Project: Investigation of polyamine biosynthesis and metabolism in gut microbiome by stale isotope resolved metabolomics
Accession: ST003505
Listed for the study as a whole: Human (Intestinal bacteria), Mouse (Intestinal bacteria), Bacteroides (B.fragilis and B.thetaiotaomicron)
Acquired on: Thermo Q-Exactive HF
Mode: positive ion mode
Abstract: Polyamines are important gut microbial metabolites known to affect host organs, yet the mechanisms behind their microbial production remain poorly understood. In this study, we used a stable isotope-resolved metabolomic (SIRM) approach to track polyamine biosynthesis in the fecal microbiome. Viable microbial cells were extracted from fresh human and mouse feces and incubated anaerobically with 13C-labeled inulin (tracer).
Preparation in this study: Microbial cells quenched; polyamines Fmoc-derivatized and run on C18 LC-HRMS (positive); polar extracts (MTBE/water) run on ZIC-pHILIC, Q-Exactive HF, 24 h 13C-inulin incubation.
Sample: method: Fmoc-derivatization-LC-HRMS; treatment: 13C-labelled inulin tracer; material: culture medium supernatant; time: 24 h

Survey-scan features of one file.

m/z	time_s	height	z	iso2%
217.1042	85	1.6e6	1	-
240.1801	85	7.3e5	1	-
186.1850	85	6.9e5	1	-
135.1167	86	1.3e6	-	-
229.1042	86	1.1e6	1	-
105.0926	86	1.2e6	-	-
130.0079	86	9.1e5	-	-
87.0809	86	8.4e5	-	-
101.0962	87	1.4e6	-	-
171.0762	87	1.0e6	-	-
201.1231	87	1.6e6	1	-
121.1012	87	9.8e5	-	-
91.0394	87	1.7e6	-	-
136.0214	88	2.1e6	-	-
219.0794	88	1.4e6	1	8
151.1227	88	1.4e6	1	-
125.0709	88	1.3e6	-	-
170.0421	88	1.4e6	-	-
187.1439	89	2.1e6	-	-
205.0097	89	1.0e6	-	-
149.0447	89	7.4e5	-	-
88.0398	89	6.8e5	-	-
88.0761	89	6.6e5	-	-
148.0601	89	7.1e5	-	-
118.0322	89	5.4e5	-	-
233.1028	89	9.6e5	-	-
130.0498	90	2.7e6	-	-
259.1229	90	1.7e6	1	-
178.0651	90	6.4e5	-	-
192.0241	90	6.3e5	-	-
118.0652	90	4.8e5	-	-
204.1606	91	1.1e6	-	-
130.0650	91	5.8e5	-	-
221.1256	91	2.9e6	-	-
217.0702	91	8.1e5	-	-
127.0743	91	9.2e5	-	-
158.9639	91	8.0e5	-	-
82.0656	92	5.3e5	-	-
87.0809	92	8.4e5	-	-
137.0595	92	6.7e5	-	-
81.0704	94	2.1e6	-	-
221.1694	94	1.1e6	-	-
128.1433	94	7.7e5	-	-
79.0548	94	2.0e6	-	-
91.0394	94	1.7e6	-	-
81.0704	95	2.2e6	-	-
106.9921	95	5.7e5	-	-
113.9638	95	5.3e5	-	-
136.0214	95	1.9e6	-	-
270.1920	95	1.8e6	1	-
167.0813	95	7.3e5	1	-
158.0810	95	5.5e5	-	-
135.1167	96	1.5e6	1	-
171.1126	96	1.2e6	-	-
130.0079	96	1.0e6	-	-
130.1226	96	6.2e5	-	-
171.1126	97	1.7e6	-	-
147.1400	97	5.0e5	-	-
152.0704	98	8.4e5	1	-
283.1396	98	5.2e5	-	-
101.0963	98	1.4e6	-	-
285.0688	98	6.6e5	1	-
187.1439	99	2.7e6	-	-
120.0236	99	9.5e5	-	-
188.1472	99	7.6e5	-	-
145.1334	99	5.9e5	-	-
346.2218	99	5.2e5	1	-
139.1116	99	1.6e6	-	-
147.1400	99	6.0e5	-	-
233.0950	99	5.8e5	-	-
81.0704	99	2.2e6	-	-
241.0790	100	1.6e6	1	-
130.1225	100	5.9e5	-	-
213.1230	101	7.2e5	-	-
285.1341	101	8.1e5	-	-
79.0548	102	2.1e6	-	-
91.0394	102	1.9e6	-	-
95.0859	102	6.9e5	1	-
101.0963	103	1.7e6	-	-
121.1012	103	8.6e5	-	-
235.1850	103	6.4e5	2	-
100.0840	103	5.2e5	-	-
81.0704	103	2.3e6	-	-
171.0948	103	6.3e5	-	-
139.0864	104	2.3e6	1	-
149.9773	104	6.6e5	-	-
149.0447	104	6.0e5	-	-
113.0962	104	5.9e5	1	-
91.0394	104	1.8e6	-	-
101.0963	104	1.5e6	-	-
173.1283	104	9.1e5	1	-
223.1049	105	1.2e6	-	-
250.1157	105	1.1e6	-	-
79.0548	106	2.0e6	-	-
91.0394	106	1.9e6	-	-
136.0214	106	1.9e6	-	-
227.1022	106	5.8e5	-	-
121.1012	106	9.0e5	-	-
149.0449	106	5.8e5	-	-
130.1226	106	5.4e5	-	-
120.0236	106	8.9e5	-	-
87.0809	108	8.4e5	-	-
91.0394	108	1.9e6	-	-
188.0737	108	1.2e6	1	6
128.9507	108	1.2e6	-	-
149.0446	108	5.9e5	-	-
109.1013	109	5.8e5	-	-
136.0214	109	1.9e6	-	-
130.0079	109	9.3e5	-	-
239.1484	111	2.0e6	-	-
284.2063	111	8.8e5	-	-
183.1126	111	7.8e5	1	-
149.0447	111	6.8e5	-	-
101.0964	111	1.6e6	-	-
130.1226	111	5.2e5	-	-
79.0548	112	1.9e6	-	-
135.1167	112	1.5e6	-	-
301.0579	112	7.1e5	-	-
81.0704	112	2.3e6	-	-
169.1333	112	1.1e6	1	-
120.0236	112	8.7e5	-	-
130.1226	112	5.1e5	-	-
237.1205	113	1.1e6	1	-
128.9508	113	1.5e6	1	-
158.9611	113	1.4e6	-	-
130.9663	113	9.0e5	-	-
79.0548	114	2.0e6	-	-
136.0214	114	1.9e6	-	-
197.1282	114	1.4e6	1	-
130.0079	114	9.7e5	-	-
91.0394	114	1.9e6	-	-
121.1012	114	8.9e5	-	-
143.1429	114	8.5e5	-	-
149.0447	115	6.3e5	-	-
155.0813	115	2.7e6	1	-
172.1158	116	9.9e5	-	-
142.0861	116	5.2e5	-	-
203.0846	116	1.7e6	1	-
79.0548	116	2.0e6	-	-
91.0394	116	2.0e6	-	-
128.9508	116	1.1e6	-	-
87.0809	116	9.0e5	-	-
121.1012	116	8.9e5	-	-
149.0447	116	5.9e5	-	-
135.1167	117	1.5e6	-	-
88.0761	117	5.0e5	-	-
91.0394	117	2.0e6	-	-
149.0447	117	6.4e5	-	-
101.0964	118	1.5e6	-	-
227.1749	118	9.2e5	-	-
130.9663	118	6.2e5	-	-
130.1226	118	5.6e5	-	-
211.1074	119	1.6e6	-	-
228.1339	120	2.5e6	1	-
81.0704	120	2.3e6	-	-
79.0548	120	2.0e6	-	-
135.1167	120	1.4e6	-	-
121.1012	120	8.8e5	-	-
101.0964	121	1.5e6	-	-
143.1429	121	8.4e5	-	-
106.9922	121	5.8e5	-	-
160.0425	121	4.9e5	1	-
206.0479	121	1.3e6	-	-
149.0447	121	5.8e5	-	-
91.0394	122	2.0e6	-	-
135.1167	122	1.3e6	-	-
83.0860	122	8.4e5	-	-
87.0809	122	8.0e5	-	-
115.0391	122	2.7e6	-	-
213.1230	122	5.0e5	1	-
304.1763	123	1.3e6	-	-
102.1280	123	1.0e6	-	-
120.0236	125	1.0e6	-	-
149.0447	125	6.9e5	-	-
139.1115	125	1.5e6	-	-
108.0527	125	1.1e6	-	-
115.1118	126	1.2e6	-	-
87.0809	126	9.0e5	-	-
298.0812	126	7.9e5	-	-
130.9663	126	6.6e5	-	-
135.1167	126	1.4e6	-	-
85.0653	126	9.9e5	-	-
129.1274	126	8.8e5	-	-
149.0447	126	6.8e5	-	-
101.0964	127	1.6e6	-	-
102.1280	127	9.3e5	-	-
120.0236	127	9.3e5	-	-
130.1226	127	5.6e5	-	-
81.0704	128	2.3e6	-	-
87.0809	128	8.3e5	-	-
79.0548	128	1.9e6	-	-
128.9508	128	1.1e6	-	-
120.0236	129	1.0e6	-	-
123.0441	129	5.1e5	-	-
121.1012	129	8.7e5	-	-
135.1167	131	1.3e6	-	-
130.0079	131	1.0e6	-	-
181.0969	131	5.3e5	-	-
83.0860	131	7.8e5	-	-
149.9773	131	6.4e5	-	-
